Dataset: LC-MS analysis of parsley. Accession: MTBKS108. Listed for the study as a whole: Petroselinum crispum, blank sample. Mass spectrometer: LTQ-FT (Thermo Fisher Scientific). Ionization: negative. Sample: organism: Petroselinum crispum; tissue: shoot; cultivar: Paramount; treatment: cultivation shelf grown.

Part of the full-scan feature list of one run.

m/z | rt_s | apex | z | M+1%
885.397 | 2325 | 3.9e4 | 1 | 40
603.233 | 2325 | 3.1e4 | - | -
437.167 | 2329 | 2.6e4 | - | -
1005.441 | 2329 | 2.6e4 | 1 | 43
757.292 | 2329 | 2.1e4 | 1 | 32
691.300 | 2331 | 1.2e5 | 1 | 32
421.164 | 2331 | 6.4e4 | 1 | 25
385.187 | 2331 | 4.9e4 | 1 | 23
823.361 | 2331 | 2.6e4 | 1 | 41
614.175 | 2331 | 2.6e4 | - | -
552.760 | 2331 | 2.1e4 | - | -
448.183 | 2333 | 1.1e5 | 1 | 23
917.330 | 2333 | 7.7e4 | 1 | 40
889.393 | 2333 | 6.0e4 | 1 | 54
817.387 | 2333 | 5.0e4 | 1 | 36
813.376 | 2333 | 4.9e4 | 1 | 35
487.146 | 2333 | 4.0e4 | 1 | 25
769.199 | 2333 | 3.9e4 | 1 | 46
687.290 | 2333 | 3.3e4 | 1 | 30
869.367 | 2333 | 2.7e4 | - | -
825.377 | 2333 | 2.2e4 | 1 | 35
969.420 | 2333 | 2.2e4 | 1 | 63
515.198 | 2333 | 2.2e4 | - | -
959.434 | 2335 | 6.9e4 | 1 | 44
461.203 | 2335 | 6.0e4 | 1 | 22
519.208 | 2335 | 4.1e4 | - | -
913.320 | 2335 | 3.1e4 | 1 | 38
444.172 | 2335 | 2.6e4 | - | -
614.185 | 2335 | 2.4e4 | - | -
555.229 | 2335 | 2.4e4 | - | -
690.961 | 2335 | 2.3e4 | - | -
1157.359 | 2337 | 8.3e4 | 1 | 44
703.303 | 2339 | 6.4e4 | 1 | 30
1193.380 | 2339 | 5.1e4 | 1 | 62
607.261 | 2339 | 2.5e4 | 1 | 33
1017.274 | 2341 | 3.7e4 | 1 | 54
783.329 | 2341 | 3.6e4 | - | -
353.182 | 2343 | 5.9e4 | 1 | 14
649.235 | 2343 | 3.7e4 | 1 | 34
857.200 | 2343 | 2.7e4 | 1 | 40
439.182 | 2343 | 2.3e4 | - | -
709.165 | 2343 | 2.3e4 | 1 | 21
449.167 | 2343 | 2.3e4 | - | -
811.194 | 2345 | 5.0e4 | 1 | 34
679.151 | 2345 | 2.3e4 | 1 | 44
537.219 | 2348 | 2.8e4 | 1 | 27
523.203 | 2350 | 1.0e5 | 1 | 23
667.282 | 2350 | 3.1e4 | 1 | 32
995.456 | 2350 | 2.8e4 | 1 | 49
541.250 | 2352 | 5.3e4 | 1 | 21
819.350 | 2355 | 6.7e4 | 1 | 39
643.245 | 2355 | 6.7e4 | 1 | 26
655.245 | 2355 | 3.4e4 | 1 | 31
1047.285 | 2355 | 2.9e4 | 1 | 47
629.208 | 2355 | 2.4e4 | 1 | 29
277.129 | 2355 | 2.3e4 | - | -
379.197 | 2357 | 7.1e4 | 1 | 19
681.167 | 2357 | 3.9e4 | 1 | 30
321.155 | 2357 | 2.2e4 | - | -
517.139 | 2359 | 8.7e4 | 1 | 25
401.073 | 2359 | 2.7e4 | - | -
504.181 | 2359 | 2.4e4 | - | -
377.182 | 2363 | 2.8e4 | 1 | 15
709.329 | 2363 | 2.7e4 | - | -
433.172 | 2363 | 2.2e4 | - | -
503.177 | 2365 | 1.0e5 | - | -
337.150 | 2365 | 4.9e4 | 1 | 14
593.282 | 2365 | 2.6e4 | 1 | 28
695.219 | 2367 | 1.0e5 | 1 | 32
529.120 | 2369 | 5.5e4 | 1 | 26
499.240 | 2371 | 7.9e4 | 1 | 21
779.277 | 2371 | 3.7e4 | - | -
593.209 | 2374 | 2.9e4 | - | -
417.140 | 2376 | 3.2e4 | 1 | 20
444.172 | 2376 | 2.7e4 | - | -
879.408 | 2378 | 6.4e4 | 1 | 40
835.325 | 2378 | 4.9e4 | 1 | 43
753.283 | 2378 | 4.9e4 | 1 | 33
1107.342 | 2378 | 3.6e4 | 1 | 48
526.214 | 2378 | 3.2e4 | 1 | 25
891.408 | 2378 | 2.4e4 | 1 | 33
439.182 | 2378 | 2.4e4 | - | -
379.161 | 2378 | 2.4e4 | - | -
511.240 | 2378 | 2.1e4 | 1 | 19
463.219 | 2380 | 9.8e4 | 1 | 22
503.141 | 2380 | 4.4e4 | 1 | 19
525.219 | 2380 | 3.3e4 | 1 | 27
961.450 | 2382 | 5.8e4 | 1 | 47
767.261 | 2382 | 5.6e4 | 1 | 41
849.304 | 2382 | 5.0e4 | 1 | 33
353.182 | 2382 | 4.3e4 | 1 | 18
535.203 | 2382 | 3.5e4 | - | -
843.387 | 2382 | 2.5e4 | 1 | 48
647.219 | 2384 | 3.1e4 | 1 | 33
385.078 | 2386 | 6.5e4 | 1 | 14
341.088 | 2386 | 6.3e4 | 1 | 14
371.098 | 2386 | 3.7e4 | 1 | 22
397.187 | 2386 | 3.3e4 | 1 | 20
771.162 | 2386 | 2.7e4 | 1 | 37
327.109 | 2388 | 2.8e4 | - | -
